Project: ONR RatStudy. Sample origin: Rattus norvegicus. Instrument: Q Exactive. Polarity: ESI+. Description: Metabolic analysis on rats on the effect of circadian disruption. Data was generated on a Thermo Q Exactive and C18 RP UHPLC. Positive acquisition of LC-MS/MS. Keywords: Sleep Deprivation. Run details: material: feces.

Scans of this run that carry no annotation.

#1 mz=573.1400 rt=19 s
"mz","I"
"85.0285","15"
"293.0542","17"
"309.0486","14"
"311.0642","15"
"365.0845","36"
"373.0724","11"
"446.1105","33"
"447.1157","18"
"527.1282","100"
"528.1312","22"

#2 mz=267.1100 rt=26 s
"mz","I"
"101.0598","13"
"136.0618","100"
"150.0549","9"
"152.0568","84"
"164.0708","28"
"208.0605","98"
"209.0640","12"
"216.9909","6"
"223.1443","6"
"267.1084","59"

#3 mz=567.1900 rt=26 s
"mz","I"
"85.0285","25"
"140.0680","21"
"145.0493","15"
"159.0278","17"
"277.0881","23"
"277.1155","11"
"313.0886","42"
"314.0930","20"
"315.1030","18"
"567.1891","100"

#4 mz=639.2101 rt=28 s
"mz","I"
"56.0567","4"
"130.0449","5"
"232.7546","5"
"349.1085","10"
"362.9116","6"
"625.2439","6"
"639.2114","100"

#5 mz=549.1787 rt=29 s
"mz","I"
"85.0283","1"
"99.0443","1"
"141.9992","1"
"211.7845","1"
"277.0884","4"
"279.9117","1"
"342.3330","1"
"349.1858","1"
"457.1302","4"
"549.1786","100"

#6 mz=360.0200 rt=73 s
"mz","I"
"86.0966","15"
"130.0864","4"
"215.9947","44"
"360.0190","100"

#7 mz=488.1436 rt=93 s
"mz","I"
"70.0655","7"
"85.0284","14"
"86.0967","6"
"97.0646","7"
"107.8602","8"
"143.0955","6"
"279.1797","13"
"319.1200","7"
"345.1404","12"
"488.1430","100"

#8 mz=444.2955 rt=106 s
"mz","I"
"73.0472","9"
"91.0575","24"
"167.0555","15"
"309.1844","10"
"327.1962","17"
"345.2073","13"
"359.0283","27"
"363.2168","17"
"381.2273","100"
"382.2309","26"

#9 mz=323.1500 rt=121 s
"mz","I"
"72.0812","3"
"74.9902","7"
"83.0493","12"
"86.0966","4"
"122.0712","3"
"131.0526","100"
"132.0562","6"
"193.1085","67"
"194.1118","6"
"323.1487","4"

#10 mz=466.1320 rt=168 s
"mz","I"
"99.0806","4"
"236.0595","20"
"254.0697","33"
"343.1324","35"
"344.1358","6"
"361.1435","100"
"362.1465","19"
"379.1543","30"
"380.1549","6"
"443.1177","6"

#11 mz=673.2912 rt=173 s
"mz","I"
"180.1022","3"
"271.1439","3"
"285.1595","5"
"325.1541","2"
"343.1655","37"
"344.1731","100"
"345.1767","20"
"469.2565","5"
"548.2061","5"
"673.2902","15"

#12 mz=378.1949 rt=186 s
"mz","I"
"133.1013","9"
"156.0770","10"
"215.1798","100"
"216.1831","18"
"281.1148","7"
"297.1512","19"
"341.2147","6"
"343.1580","6"
"359.2251","6"
"361.1085","13"

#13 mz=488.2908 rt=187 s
"mz","I"
"110.0713","7"
"178.0976","23"
"180.1021","5"
"184.1081","8"
"196.1082","100"
"197.1118","10"
"345.1450","18"
"346.1496","4"
"447.2715","3"
"488.2882","25"

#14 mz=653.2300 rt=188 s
"mz","I"
"73.0286","1"
"89.0598","2"
"180.1020","3"
"315.1667","2"
"325.1519","1"
"333.0627","84"
"334.0653","11"
"343.1632","100"
"344.1664","18"

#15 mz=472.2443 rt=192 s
"mz","I"
"124.0757","5"
"168.0657","6"
"180.1021","100"
"181.1055","9"
"303.1699","32"
"304.1731","6"
"346.1474","1"
"347.1606","28"
"348.1636","6"
"472.2429","5"

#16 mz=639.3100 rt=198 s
"mz","I"
"212.0659","56"
"224.0660","81"
"345.1549","100"
"346.1582","18"
"389.1449","65"
"390.1482","11"
"470.2387","23"
"514.2294","57"
"515.2303","17"
"639.3126","24"

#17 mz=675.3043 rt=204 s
"mz","I"
"126.0914","7"
"150.0915","6"
"166.0867","5"
"180.1020","100"
"181.1056","9"
"303.1696","7"
"383.1275","67"
"384.1306","12"
"470.2669","10"
"500.2377","7"

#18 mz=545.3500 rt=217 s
"mz","I"
"69.0339","3"
"105.0336","91"
"107.0493","37"
"127.0393","10"
"140.0683","22"
"267.0862","30"
"361.2375","3"
"377.2321","6"
"527.3338","3"
"545.3467","100"

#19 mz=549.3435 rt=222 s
"mz","I"
"227.1548","2"
"299.1749","42"
"300.1825","100"
"301.1859","18"
"381.3142","2"
"399.3269","2"
"424.2599","8"
"425.2666","13"
"426.2698","3"
"549.3415","40"

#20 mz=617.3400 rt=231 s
"mz","I"
"140.0683","16"
"148.0733","46"
"190.0837","59"
"202.0839","100"
"203.0871","12"
"315.1670","43"
"327.1681","18"
"367.1632","10"
"492.2459","33"
"617.3325","43"

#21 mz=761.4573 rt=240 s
"mz","I"
"337.1770","40"
"338.1808","8"
"353.1731","7"
"354.1758","5"
"355.1882","100"
"355.2448","13"
"356.1914","22"
"356.2437","1"
"429.2603","14"
"430.2639","4"

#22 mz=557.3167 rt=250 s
"mz","I"
"168.1019","36"
"180.1019","7"
"182.0811","8"
"219.0569","4"
"247.1326","32"
"248.1361","4"
"265.1433","10"
"279.0928","100"
"280.0961","20"
"293.1854","26"

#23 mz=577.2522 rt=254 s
"mz","I"
"165.0182","52"
"166.0214","4"
"168.1019","23"
"180.1018","14"
"183.0288","47"
"184.0321","4"
"191.0341","4"
"285.0752","100"
"286.0788","16"
"293.1855","17"

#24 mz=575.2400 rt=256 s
"mz","I"
"83.0857","8"
"126.0913","8"
"270.0752","6"
"304.1170","5"
"312.0862","11"
"330.0969","73"
"331.0999","12"
"450.1544","100"
"451.1578","28"
"575.2380","20"

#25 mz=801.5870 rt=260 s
"mz","I"
"159.1173","5"
"180.1021","11"
"213.1636","4"
"245.1543","4"
"337.2517","5"
"355.2633","100"
"356.2666","25"
"357.2788","4"
"373.2737","36"
"374.2770","12"

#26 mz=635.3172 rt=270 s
"mz","I"
"164.0475","10"
"224.0594","18"
"331.1397","42"
"343.1419","30"
"349.1436","100"
"350.1469","18"
"367.1540","34"
"456.2176","14"
"510.2258","20"
"635.3186","21"

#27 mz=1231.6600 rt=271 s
"mz","I"
"224.0596","10"
"331.1317","10"
"349.1436","100"
"350.1461","11"
"367.1546","36"
"385.1446","7"
"456.2176","12"
"510.2295","11"
"511.2290","4"
"635.3151","7"

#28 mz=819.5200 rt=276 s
"mz","I"
"355.2635","5"
"373.2744","6"
"413.2667","42"
"414.2706","9"
"429.2283","26"
"430.2353","5"
"445.2029","7"
"446.2062","2"
"447.2420","100"
"448.2459","20"

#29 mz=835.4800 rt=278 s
"mz","I"
"213.1231","4"
"373.2721","5"
"427.1907","14"
"428.1952","7"
"444.2039","4"
"445.2032","100"
"446.2045","25"
"463.2132","15"
"501.6906","4"
"634.3019","4"

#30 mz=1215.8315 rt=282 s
"mz","I"
"413.2340","13"
"429.2312","5"
"431.2469","16"
"433.2323","4"
"435.2479","100"
"436.2523","24"
"447.2435","19"
"448.2433","10"
"449.2541","9"
"465.2542","14"

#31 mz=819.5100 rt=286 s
"mz","I"
"207.7933","6"
"411.2494","8"
"413.2647","30"
"414.2707","7"
"427.2234","13"
"428.2270","9"
"429.2402","100"
"430.2435","32"
"445.2260","12"
"495.3620","6"

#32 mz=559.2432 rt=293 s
"mz","I"
"83.0866","5"
"126.0914","6"
"183.0293","3"
"312.0868","4"
"330.0966","21"
"331.0998","4"
"416.1499","3"
"434.1597","100"
"435.1630","30"
"559.2419","16"

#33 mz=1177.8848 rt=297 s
"mz","I"
"135.1167","5"
"175.1479","4"
"195.1377","5"
"215.1794","6"
"221.1536","4"
"321.2572","4"
"339.2681","11"
"357.2788","100"
"358.2820","19"
"375.2890","7"

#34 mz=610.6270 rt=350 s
"mz","I"
"281.2942","29"
"282.2782","100"
"299.3051","25"
"309.3262","30"
"310.3089","89"
"311.3129","15"
"327.3356","22"
"355.0696","15"
"565.5648","23"
"566.5689","12"

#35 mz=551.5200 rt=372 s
"mz","I"
"89.0597","14"
"281.2941","31"
"282.2782","100"
"283.2822","20"
"295.2742","38"
"296.2564","82"
"297.2621","7"
"299.3051","14"
"313.2859","15"
"551.5128","31"

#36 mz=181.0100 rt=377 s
"mz","I"
"57.9353","3"
"73.0651","6"
"98.9612","8"
"116.9719","100"
"117.0910","4"
"125.9722","5"
"139.9879","91"
"140.9960","16"
"148.9619","4"
"164.0822","4"

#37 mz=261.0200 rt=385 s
"mz","I"
"73.9406","4"
"121.9655","4"
"152.9850","9"
"170.9948","18"
"176.0004","42"
"188.8783","4"
"194.0109","100"
"195.0137","9"
"217.0273","7"
"238.0009","38"

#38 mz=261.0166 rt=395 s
"mz","I"
"72.9886","3"
"121.9661","5"
"152.9844","16"
"170.9950","24"
"176.0003","49"
"178.9871","5"
"194.0110","100"
"195.0148","13"
"234.0778","7"
"238.0000","31"

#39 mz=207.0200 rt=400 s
"mz","I"
"59.0497","5"
"73.0650","30"
"115.9641","100"
"133.9745","38"
"149.0710","5"
"156.9909","9"
"165.1135","15"
"165.9907","13"
"166.0973","5"
"184.0014","17"

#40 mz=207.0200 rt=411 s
"mz","I"
"59.0495","5"
"73.0651","27"
"115.9641","100"
"133.9745","33"
"149.0711","5"
"156.9900","7"
"165.1136","13"
"165.9908","11"
"166.0976","5"
"184.0014","17"

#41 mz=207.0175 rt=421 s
"mz","I"
"59.0496","4"
"73.0650","26"
"115.9640","100"
"133.9745","25"
"149.0708","6"
"156.9905","5"
"165.1137","13"
"165.9911","10"
"166.0976","7"
"184.0014","16"

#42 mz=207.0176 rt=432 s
"mz","I"
"73.0651","34"
"115.9641","100"
"133.9747","35"
"149.0596","9"
"149.0713","9"
"156.9907","8"
"165.1138","14"
"165.9910","10"
"166.0975","8"
"184.0014","17"

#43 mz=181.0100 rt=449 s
"mz","I"
"57.9352","4"
"73.0650","6"
"98.9612","9"
"116.9718","100"
"117.0910","5"
"121.0648","4"
"125.9722","6"
"138.1024","4"
"139.9878","92"
"140.9960","17"

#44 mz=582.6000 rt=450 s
"mz","I"
"64.9778","8"
"90.9768","5"
"182.0252","4"
"281.2942","42"
"282.2782","100"
"283.2823","9"
"299.3056","36"
"300.3087","6"
"537.5349","16"
"538.5406","6"

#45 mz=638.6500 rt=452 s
"mz","I"
"162.9972","5"
"225.2740","5"
"283.2627","20"
"309.3265","41"
"310.3086","100"
"311.2899","7"
"311.3173","7"
"327.3366","28"
"552.2468","6"
"593.5974","23"

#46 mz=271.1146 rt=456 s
"mz","I"
"64.9778","3"
"90.9766","9"
"135.0027","34"
"140.1179","2"
"162.9979","28"
"184.8887","2"
"185.9060","2"
"202.9653","2"
"271.1148","100"

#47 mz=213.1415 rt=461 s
"mz","I"
"109.0760","2"
"129.0478","3"
"145.0427","5"
"148.9771","13"
"162.9928","43"
"189.0083","10"
"190.9874","4"
"191.0238","100"
"195.1311","3"
"213.1415","16"

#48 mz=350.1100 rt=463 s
"mz","I"
"90.9767","3"
"210.0082","2"
"227.0353","6"
"228.0190","3"
"229.0144","5"
"251.0347","2"
"268.0614","100"
"269.0647","12"
"309.0876","43"
"310.0926","6"

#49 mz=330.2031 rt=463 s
"mz","I"
"124.0869","77"
"148.0868","11"
"165.1134","69"
"166.0976","17"
"207.1240","100"
"208.1274","11"
"244.8886","11"
"264.8725","10"
"266.8728","22"
"284.8832","14"

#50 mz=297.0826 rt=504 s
"mz","I"
"216.8914","26"
"228.9121","20"
"232.9285","100"
"244.8858","56"
"250.9386","32"
"256.9074","23"
"266.9984","20"
"272.8811","18"
"283.0303","75"
"284.0296","30"

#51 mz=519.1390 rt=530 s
"mz","I"
"73.0470","11"
"91.0573","29"
"149.0449","15"
"167.0553","55"
"207.9153","6"
"239.0926","10"
"281.0494","11"
"299.0610","100"
"300.0615","24"
"344.9767","9"
